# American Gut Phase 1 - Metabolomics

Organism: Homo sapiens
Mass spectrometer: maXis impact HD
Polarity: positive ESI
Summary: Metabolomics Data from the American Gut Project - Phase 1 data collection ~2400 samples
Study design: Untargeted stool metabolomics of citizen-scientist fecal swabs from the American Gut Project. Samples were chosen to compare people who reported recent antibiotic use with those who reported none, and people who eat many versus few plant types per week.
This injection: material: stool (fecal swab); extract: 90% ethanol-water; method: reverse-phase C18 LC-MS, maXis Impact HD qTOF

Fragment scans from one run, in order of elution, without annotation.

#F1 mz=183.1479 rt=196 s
strong (>30%): 156.136 183.147
medium (5-30%): 85.064 97.966 141.956 159.969
weak (<5%): 100.932 113.959 125.015 131.971 140.958 152.938 160.975 177.978

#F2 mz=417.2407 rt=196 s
strong (>30%): 89.058 133.084 166.089 177.111 188.102
medium (5-30%): 80.052 102.067 134.090 144.076 155.095 199.122 210.117 221.136 254.140

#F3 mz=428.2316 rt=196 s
strong (>30%): 428.230
medium (5-30%): 89.060 133.085 210.113 417.237 425.728
weak (<5%): 144.078 166.087 177.109 188.104 232.134 254.141 417.740 426.228

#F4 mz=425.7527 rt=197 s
strong (>30%): 89.059 133.084 144.077 166.088 177.110 417.237 417.744
medium (5-30%): 103.035 151.068 188.104 195.090 217.105 232.129 233.070

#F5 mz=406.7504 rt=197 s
strong (>30%): 89.059 133.084 177.110
medium (5-30%): 80.053 87.042 102.066 124.078 131.069 134.087 146.092 155.098 199.122 221.137 239.150

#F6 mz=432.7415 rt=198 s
strong (>30%): 89.059 103.036 117.039 166.089 177.110 188.106 219.123 235.101 283.141 291.088 402.214 424.226 424.731
medium (5-30%): 133.083

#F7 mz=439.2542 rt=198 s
strong (>30%): 89.058 133.085 144.076 166.089 177.111 188.104
medium (5-30%): 155.099 175.099 210.114 221.138 232.131 243.153 393.209 437.243

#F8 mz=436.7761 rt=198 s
strong (>30%): 89.058 133.084 177.111 435.224
medium (5-30%): 87.043 144.076 155.095 166.089 188.104 199.128 221.135 243.152 428.263 428.767

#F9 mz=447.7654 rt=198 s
strong (>30%): 89.059 133.084 177.111 188.105 232.139 276.157 439.254
medium (5-30%): 144.075 166.090 199.125 210.115 321.121 428.258 439.186

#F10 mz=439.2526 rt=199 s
strong (>30%): 89.058 133.085 177.113 210.116
medium (5-30%): 102.066 124.080 134.089 144.076 166.088 188.103 199.124 221.135 428.263 437.241

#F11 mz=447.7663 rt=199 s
strong (>30%): 89.059 133.084 177.112 210.118 439.251
medium (5-30%): 87.042 166.081 188.100 232.127 254.143 276.155 425.221 428.259 439.749

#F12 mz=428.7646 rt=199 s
strong (>30%): 89.058 133.084 155.098 177.111
medium (5-30%): 80.054 87.044 111.071 146.091 168.105 175.096 199.121 221.136 265.172
weak (<5%): 210.120

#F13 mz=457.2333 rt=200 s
strong (>30%): 457.233
medium (5-30%): 89.057 103.036 173.080 239.122 455.224
weak (<5%): 161.127 176.158 248.091 249.104 254.137 265.167 450.769 454.241

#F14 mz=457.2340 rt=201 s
strong (>30%): 133.082 457.235
medium (5-30%): 89.057 102.066 177.111 188.098 221.136 239.120 243.158 446.246
weak (<5%): 195.094 274.175 428.259 454.224

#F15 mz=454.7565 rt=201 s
strong (>30%): 89.059 133.085 144.078
medium (5-30%): 103.040 159.115 166.093 207.053 217.101 221.141 222.138 232.134 437.226 446.242 446.744

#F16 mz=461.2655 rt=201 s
strong (>30%): 89.058 133.084 166.090 177.111
medium (5-30%): 87.041 124.077 134.088 144.076 188.101 199.124 210.112 221.134 232.130 254.141

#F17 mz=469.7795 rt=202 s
strong (>30%): 89.057 133.084 166.087 177.107 188.102 210.116 232.131 461.267 461.778 469.784
medium (5-30%): 233.068 251.080 276.153 450.278

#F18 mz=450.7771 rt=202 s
strong (>30%): 89.058 133.085 177.110
medium (5-30%): 80.053 87.043 124.077 146.090 155.096 164.105 190.119 199.125 221.138 265.161 449.197

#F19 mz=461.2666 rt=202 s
strong (>30%): 89.058 133.085 166.087 177.113
medium (5-30%): 144.077 188.105 189.102 199.126 210.118 221.135 222.144 232.134 277.114 453.226

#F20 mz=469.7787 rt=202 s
strong (>30%): 89.058 103.036 133.086 144.078 188.103 254.139
medium (5-30%): 166.088 177.110 195.088 217.101 232.132 239.120 458.789 461.267

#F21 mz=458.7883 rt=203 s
strong (>30%): 89.058 133.085
medium (5-30%): 87.042 109.056 124.079 155.096 166.090 177.115 188.103 191.085 195.089 210.116 221.135 457.235

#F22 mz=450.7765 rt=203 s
strong (>30%): 89.057 102.065 133.083 146.093 155.102 177.111
medium (5-30%): 124.080 178.120 199.124 221.155 305.168 361.689 420.498 448.222

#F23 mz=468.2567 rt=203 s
strong (>30%): 87.042 89.058 103.037 133.085 177.111
medium (5-30%): 144.078 166.089 173.071 188.103 221.137 235.113 261.123 389.078 465.237

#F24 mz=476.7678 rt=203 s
strong (>30%): 87.046 89.059 103.037 166.086 177.111 188.105 239.120 243.107 398.765 437.229 468.275
medium (5-30%): 133.085 372.252 474.231

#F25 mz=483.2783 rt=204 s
strong (>30%): 89.058 133.085 177.111 188.104
medium (5-30%): 144.074 166.087 210.117 232.129 243.149 254.144 265.161 437.233 480.218 481.259

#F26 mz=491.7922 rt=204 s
strong (>30%): 89.057 124.078 133.086 166.091 232.131 254.144 480.789 483.283
medium (5-30%): 134.086 177.116 188.100 298.153 472.291 484.282

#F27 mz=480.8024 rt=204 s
strong (>30%): 89.058 133.086 177.114 479.247
medium (5-30%): 87.038 120.079 144.074 166.089 188.099 221.139 241.088 243.150 254.138 265.159

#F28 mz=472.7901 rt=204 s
strong (>30%): 89.058 133.085 155.099 177.111
medium (5-30%): 134.085 146.092 161.072 177.069 199.123 221.137 243.147 265.179 469.750 470.169

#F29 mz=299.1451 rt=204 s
strong (>30%): 299.143
medium (5-30%): 124.118 149.024 170.107 173.120 201.878 205.089 217.987 227.101 239.168 255.164 277.077 283.176 297.298

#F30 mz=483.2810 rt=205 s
strong (>30%): 89.058 133.084
medium (5-30%): 144.075 164.102 166.090 175.099 177.112 178.116 188.102 199.126 210.114 221.142 263.142 481.262

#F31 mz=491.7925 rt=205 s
strong (>30%): 89.059 133.084 177.109 188.108 221.140 254.139 483.273 483.809 491.793
medium (5-30%): 178.119 217.100 233.072 265.168 483.770

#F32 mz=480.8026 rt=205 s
strong (>30%): 89.058 133.084 177.113 479.243
medium (5-30%): 87.042 102.068 103.038 134.092 144.079 155.097 166.087 175.094 228.125 243.155

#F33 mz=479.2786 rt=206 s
strong (>30%): 87.043 89.058 103.037 133.085 155.099 177.110
medium (5-30%): 175.096 178.113 199.134 210.117 232.129 255.002 305.158 472.295

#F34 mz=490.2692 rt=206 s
strong (>30%): 89.058 103.036 133.084 155.098 371.127
medium (5-30%): 102.066 166.090 173.079 177.113 188.100 193.052 210.114 243.150 487.769

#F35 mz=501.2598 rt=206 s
strong (>30%): 89.058 133.086 501.261
medium (5-30%): 87.042 103.038 149.012 155.098 166.088 177.113 199.122 472.759 498.250 498.766 498.799

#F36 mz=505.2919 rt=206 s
strong (>30%): 89.059 133.085 144.075 166.091 177.113 188.100 199.128 210.116
medium (5-30%): 221.136 232.128 243.150 501.776 502.263 505.291

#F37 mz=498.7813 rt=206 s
strong (>30%): 89.058 133.084 177.112 490.260 498.776
medium (5-30%): 87.041 103.037 131.069 146.094 155.109 224.087 393.216 490.771 496.881

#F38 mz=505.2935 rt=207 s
strong (>30%): 89.058 133.085 144.074 166.088 177.110 221.137
medium (5-30%): 87.042 131.068 188.098 199.124 210.116 232.132 254.140 505.294

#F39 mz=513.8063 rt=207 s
strong (>30%): 133.085 144.075 166.089 177.111 188.098 221.132 232.137 505.295 505.786 513.801
medium (5-30%): 89.058 210.119 276.149 506.292

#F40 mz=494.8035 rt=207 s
strong (>30%): 89.058 133.085 177.110 221.142
medium (5-30%): 87.042 124.080 146.093 155.097 175.091 190.122 199.121 371.124 398.341 483.289

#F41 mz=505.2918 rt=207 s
strong (>30%): 89.058 133.085 144.077 166.088 177.110 188.103 210.115 232.127 254.142
medium (5-30%): 87.042 178.116 199.124 221.136 265.178

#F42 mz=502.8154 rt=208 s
strong (>30%): 89.057 102.066 133.085 144.077 177.112 188.106 501.262
medium (5-30%): 146.094 166.089 168.106 191.096 219.121 221.147 351.197

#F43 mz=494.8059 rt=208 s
strong (>30%): 89.057 124.080 133.085 155.097 177.111
medium (5-30%): 80.052 87.043 102.069 129.061 131.067 166.087 199.124 265.167 283.146

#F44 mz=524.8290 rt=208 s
strong (>30%): 89.059 133.083 177.111 523.275
medium (5-30%): 131.071 144.077 166.089 188.101 210.114 243.157 265.167 283.178 353.216 494.269

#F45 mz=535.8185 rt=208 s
strong (>30%): 89.059 133.083 232.126 527.306 535.819
medium (5-30%): 144.076 177.112 188.101 254.143 513.281 516.317 525.323 527.817 528.312

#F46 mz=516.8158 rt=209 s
strong (>30%): 89.058 133.085 177.111
medium (5-30%): 87.043 102.066 124.077 144.078 168.103 178.111 199.127 221.140 243.152 265.159 441.274

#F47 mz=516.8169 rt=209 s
strong (>30%): 89.058 133.085 177.110
medium (5-30%): 80.056 87.042 95.051 103.037 146.094 155.098 175.102 221.134 265.161 405.338 514.279

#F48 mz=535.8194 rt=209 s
strong (>30%): 89.058 133.085 166.088 232.127 527.308
medium (5-30%): 144.073 177.114 210.116 233.065 252.166 298.171 400.400 406.225 528.316

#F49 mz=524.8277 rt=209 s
strong (>30%): 89.058 133.084 177.112 523.271
medium (5-30%): 90.062 102.066 144.077 155.103 166.093 188.097 210.116 221.135 232.126 265.161

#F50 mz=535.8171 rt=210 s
strong (>30%): 89.058 102.068 133.084 177.113
medium (5-30%): 80.054 87.043 155.098 166.090 188.103 199.123 210.117 217.105 221.143 527.302

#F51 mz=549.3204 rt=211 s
strong (>30%): 89.058 133.085 144.078 177.111 188.101 221.136
medium (5-30%): 80.053 131.068 166.088 210.117 232.129 243.149 254.140 546.282

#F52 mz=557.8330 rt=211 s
strong (>30%): 89.058 133.083 177.111 188.100 210.119 232.129 254.145 549.317 549.823 557.837
medium (5-30%): 144.074 221.138 298.168 546.841

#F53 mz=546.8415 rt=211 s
strong (>30%): 89.058 133.083 166.088 177.113 221.138 545.289
medium (5-30%): 102.066 188.100 193.049 210.115 254.150 265.157 276.165 543.808

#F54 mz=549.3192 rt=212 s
strong (>30%): 89.058 133.085 177.111 188.105
medium (5-30%): 134.088 144.074 166.089 178.115 210.117 221.135 232.129 254.139 276.159 546.284

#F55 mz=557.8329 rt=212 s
strong (>30%): 87.041 89.060 133.082 144.073 177.115 188.103 196.091 210.120 213.118 221.136 239.119 549.313 549.822 557.834

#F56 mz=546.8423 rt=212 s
strong (>30%): 89.058 133.084 177.111 188.100 545.287
medium (5-30%): 103.037 124.080 146.092 178.115 210.116 221.140 243.149 265.167 272.150

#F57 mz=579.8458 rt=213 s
strong (>30%): 89.058 133.084 177.109 210.114 237.072 571.336 571.839 579.845
medium (5-30%): 144.078 166.091 193.043 221.137 568.859 577.365

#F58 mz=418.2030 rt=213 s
strong (>30%): 418.201
medium (5-30%): 87.041 207.083 261.214 270.100 284.822 297.037 310.911 331.958 332.902 350.046 401.209 405.184 416.202

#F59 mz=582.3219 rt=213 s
strong (>30%): 582.326
medium (5-30%): 89.059 133.087 166.090 188.106 210.115 571.334 571.830 579.841 580.354
weak (<5%): 177.112 373.216 373.962 579.300

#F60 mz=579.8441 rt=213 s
strong (>30%): 89.059 133.084 144.076 210.116 571.836 579.847
medium (5-30%): 149.023 177.111 188.100 386.731 568.846 571.338 577.367 577.872

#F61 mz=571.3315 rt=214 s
strong (>30%): 89.059 133.084 177.110 210.116
medium (5-30%): 144.077 166.089 221.138 232.129 243.153 254.144 265.170 298.165 560.850 568.305

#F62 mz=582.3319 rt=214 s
strong (>30%): 89.058 133.085 582.324
medium (5-30%): 107.070 124.078 146.094 175.095 177.110 221.137 579.313 579.833
weak (<5%): 131.068 232.126 415.256

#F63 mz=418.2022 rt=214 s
strong (>30%): 418.203
medium (5-30%): 97.062 117.091 167.078 183.146 236.996 249.037 294.134 296.141 314.124 398.834 401.204 402.028
weak (<5%): 295.150

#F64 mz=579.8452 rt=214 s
strong (>30%): 89.057 133.084 177.112
medium (5-30%): 90.064 102.068 103.036 131.070 144.078 155.094 199.125 221.142 265.164 571.330 579.850

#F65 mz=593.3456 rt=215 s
strong (>30%): 89.058 133.085 177.113 188.100
medium (5-30%): 142.088 155.100 166.094 210.115 221.131 254.138 265.155 270.145 590.850 591.811

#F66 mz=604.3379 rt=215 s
strong (>30%): 604.337
medium (5-30%): 89.059 133.084 177.108 593.346 601.332 601.847 602.353
weak (<5%): 153.085 188.103 232.125 298.157 593.845 601.887

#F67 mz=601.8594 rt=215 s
strong (>30%): 89.058 133.085 177.112 593.349 601.857
medium (5-30%): 166.096 175.095 188.102 221.130 277.094 284.145 375.195 599.887 600.275

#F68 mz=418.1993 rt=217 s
strong (>30%): 418.201
medium (5-30%): 144.078 155.098 294.138
weak (<5%): 131.059 137.108 151.107 161.078 166.090 183.074 220.081 279.080 307.021 413.209

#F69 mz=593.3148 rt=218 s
strong (>30%): 593.316
medium (5-30%): 103.039 343.164 419.230 591.310
weak (<5%): 166.089 183.856 201.113 202.109 301.157 422.210 426.901 487.304 544.583

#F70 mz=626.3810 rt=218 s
strong (>30%): 623.031
medium (5-30%): 89.058 133.085 177.110 199.121 221.136 243.151 247.932 265.165 287.178 541.008 622.029 624.034 624.373

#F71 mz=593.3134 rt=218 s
strong (>30%): 593.315
medium (5-30%): 343.165 591.311
weak (<5%): 89.056 133.085 164.072 177.111 211.123 226.104 292.095 297.066 419.235 509.104 544.547

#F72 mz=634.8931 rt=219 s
strong (>30%): 89.058 133.086 144.076 177.110 221.137 232.130 633.340 634.891
medium (5-30%): 124.080 166.087 188.102 210.114 254.142 265.166

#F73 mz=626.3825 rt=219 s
strong (>30%): 623.032 624.034
medium (5-30%): 89.058 133.082 177.109 199.121 221.136 243.939 245.936 541.015
weak (<5%): 102.067 103.036 155.097 478.995

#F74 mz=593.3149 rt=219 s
strong (>30%): 343.163 593.315
medium (5-30%): 211.120 344.168 591.317
weak (<5%): 129.066 158.087 243.113 301.153 345.180 438.214 466.239 467.225 591.234

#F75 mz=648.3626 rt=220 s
strong (>30%): 89.058 133.083 177.112 645.885 648.364
medium (5-30%): 102.066 124.077 178.120 199.134 210.112 223.153 287.177 395.189 646.393

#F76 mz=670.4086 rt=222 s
strong (>30%): 89.057 133.084 177.105
medium (5-30%): 87.043 131.079 155.098 188.102 232.128 243.152 287.181 353.214 645.019 667.898 668.899

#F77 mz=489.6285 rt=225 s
strong (>30%): 89.058 102.065 133.085 177.112 188.096 210.120 276.157 431.220
medium (5-30%): 175.088 179.123 397.264 469.240 486.921 487.577

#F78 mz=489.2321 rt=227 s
strong (>30%): 489.231
medium (5-30%): 80.053 89.058 102.066 124.080 133.082 134.086 155.096 168.114 175.099 177.105 199.130 219.123 487.251

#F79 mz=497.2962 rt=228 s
strong (>30%): 215.126
medium (5-30%): 89.058 133.084 155.100 177.113 216.125 221.133 259.152 303.182 347.207 391.226 479.290 480.291
weak (<5%): 329.203

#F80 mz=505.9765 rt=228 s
strong (>30%): 89.057 133.084 146.094 177.107 221.138
medium (5-30%): 80.056 87.043 102.066 111.072 155.094 159.105 199.123 254.146 504.234

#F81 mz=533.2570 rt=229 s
strong (>30%): 533.254
medium (5-30%): 89.058 133.085 177.112 199.124 210.118 531.287
weak (<5%): 147.051 166.092 218.099 219.117 363.165 456.487 490.093

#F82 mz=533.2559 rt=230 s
strong (>30%): 533.259
medium (5-30%): 89.057 133.086 155.099 177.112
weak (<5%): 80.054 146.093 166.075 175.093 210.116 216.134 221.134 475.251 531.299

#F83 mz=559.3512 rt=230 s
strong (>30%): 215.127
medium (5-30%): 89.058 197.118 216.132 259.152 303.180 347.208 523.309 541.318 542.328 557.308 559.349
weak (<5%): 125.094 524.326

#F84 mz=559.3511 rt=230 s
strong (>30%): 215.127
medium (5-30%): 89.059 216.129 259.154 303.182 347.207 523.313 524.314 541.323 542.323 559.344
weak (<5%): 260.155 557.306 557.641

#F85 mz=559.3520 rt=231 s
strong (>30%): 215.127
medium (5-30%): 89.060 133.085 166.085 177.112 241.146 259.151 303.181 375.198 523.310 541.320 556.311 557.645 559.349

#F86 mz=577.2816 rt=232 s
strong (>30%): 577.286
medium (5-30%): 519.283 575.302
weak (<5%): 99.984 120.089 229.079 287.140 456.206 514.280 520.845 562.959 574.307 575.338 575.650

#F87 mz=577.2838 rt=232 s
strong (>30%): 577.282
medium (5-30%): 519.274
weak (<5%): 89.057 210.119 210.967 221.128 225.191 229.158 265.145 416.826 475.254 521.280 574.333 575.263

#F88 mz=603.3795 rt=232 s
strong (>30%): 215.127
medium (5-30%): 89.058 133.084 216.129 241.143 259.153 303.179 567.340 568.347 585.347 586.352 603.375
weak (<5%): 347.206 419.221

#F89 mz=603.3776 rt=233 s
strong (>30%): 215.127
medium (5-30%): 89.058 133.084 216.130 241.146 259.154 303.180 347.204 567.337 585.352 586.348 603.379
weak (<5%): 419.229 568.337

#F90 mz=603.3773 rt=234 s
strong (>30%): 215.127
medium (5-30%): 89.058 133.084 197.117 216.130 221.138 259.155 303.176 419.225 567.334 585.347 601.334 603.376
weak (<5%): 586.346

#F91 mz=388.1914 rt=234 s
strong (>30%): 388.190
medium (5-30%): 115.959 153.126 157.088 176.062 184.118 237.061 238.925 269.011 269.165 281.142 285.124 303.098 314.139
